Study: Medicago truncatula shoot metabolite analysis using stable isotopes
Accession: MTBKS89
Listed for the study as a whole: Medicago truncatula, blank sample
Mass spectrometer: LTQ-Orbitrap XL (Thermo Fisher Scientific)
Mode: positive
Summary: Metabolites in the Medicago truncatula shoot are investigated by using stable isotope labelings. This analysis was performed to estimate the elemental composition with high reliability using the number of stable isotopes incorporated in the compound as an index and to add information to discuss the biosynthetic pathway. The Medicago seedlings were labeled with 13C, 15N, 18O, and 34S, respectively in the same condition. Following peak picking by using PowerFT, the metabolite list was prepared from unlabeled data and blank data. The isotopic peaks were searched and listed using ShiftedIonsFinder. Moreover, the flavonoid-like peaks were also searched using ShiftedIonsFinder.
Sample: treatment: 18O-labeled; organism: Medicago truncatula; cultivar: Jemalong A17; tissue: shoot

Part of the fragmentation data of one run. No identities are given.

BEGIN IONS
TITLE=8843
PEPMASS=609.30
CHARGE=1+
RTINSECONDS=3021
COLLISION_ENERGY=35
547.42 30
549.33 999
550.41 146
577.43 50
END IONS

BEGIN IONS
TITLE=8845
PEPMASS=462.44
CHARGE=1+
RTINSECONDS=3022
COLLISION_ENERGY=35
193.12 32
195.22 20
426.75 27
444.41 999
445.44 114
END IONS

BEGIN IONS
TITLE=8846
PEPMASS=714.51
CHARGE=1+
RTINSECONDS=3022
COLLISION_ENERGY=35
573.51 999
599.53 32
601.62 29
697.28 100
END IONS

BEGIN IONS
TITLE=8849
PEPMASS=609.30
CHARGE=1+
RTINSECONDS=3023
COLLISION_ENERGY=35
547.47 35
548.73 219
549.45 999
550.37 172
577.39 62
579.40 23
END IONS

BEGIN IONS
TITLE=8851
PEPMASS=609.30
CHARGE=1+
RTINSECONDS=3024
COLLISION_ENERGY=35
549.42 742
550.41 999
551.36 63
577.43 42
578.44 60
579.38 20
580.39 34
END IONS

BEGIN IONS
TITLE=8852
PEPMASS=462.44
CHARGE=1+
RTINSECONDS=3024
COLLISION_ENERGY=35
388.02 20
399.09 31
416.18 22
427.20 49
444.46 999
445.32 161
END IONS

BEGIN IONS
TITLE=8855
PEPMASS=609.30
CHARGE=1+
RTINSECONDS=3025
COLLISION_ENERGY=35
547.39 35
548.52 126
549.43 999
550.44 178
577.42 59
END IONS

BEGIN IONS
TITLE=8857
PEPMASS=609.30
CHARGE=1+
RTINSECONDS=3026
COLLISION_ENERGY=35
547.45 22
549.42 894
550.40 999
551.39 64
577.45 53
578.43 57
579.53 22
580.44 28
END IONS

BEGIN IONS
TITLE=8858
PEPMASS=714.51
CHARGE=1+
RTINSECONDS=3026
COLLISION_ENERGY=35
573.49 999
599.57 28
696.76 44
697.50 54
END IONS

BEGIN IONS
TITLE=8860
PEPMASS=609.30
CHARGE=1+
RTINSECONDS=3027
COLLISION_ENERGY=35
547.37 307
548.43 132
549.40 999
550.41 393
551.42 49
577.40 67
578.41 24
579.50 38
END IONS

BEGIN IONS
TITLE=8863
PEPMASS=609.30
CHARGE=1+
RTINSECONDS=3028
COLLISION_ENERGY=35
547.48 24
549.39 988
550.41 999
551.39 55
577.38 50
578.39 62
579.44 21
580.42 30
END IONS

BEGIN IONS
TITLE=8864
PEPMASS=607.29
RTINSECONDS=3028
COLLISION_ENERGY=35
547.33 999
548.38 132
551.25 24
575.35 56
579.42 24
END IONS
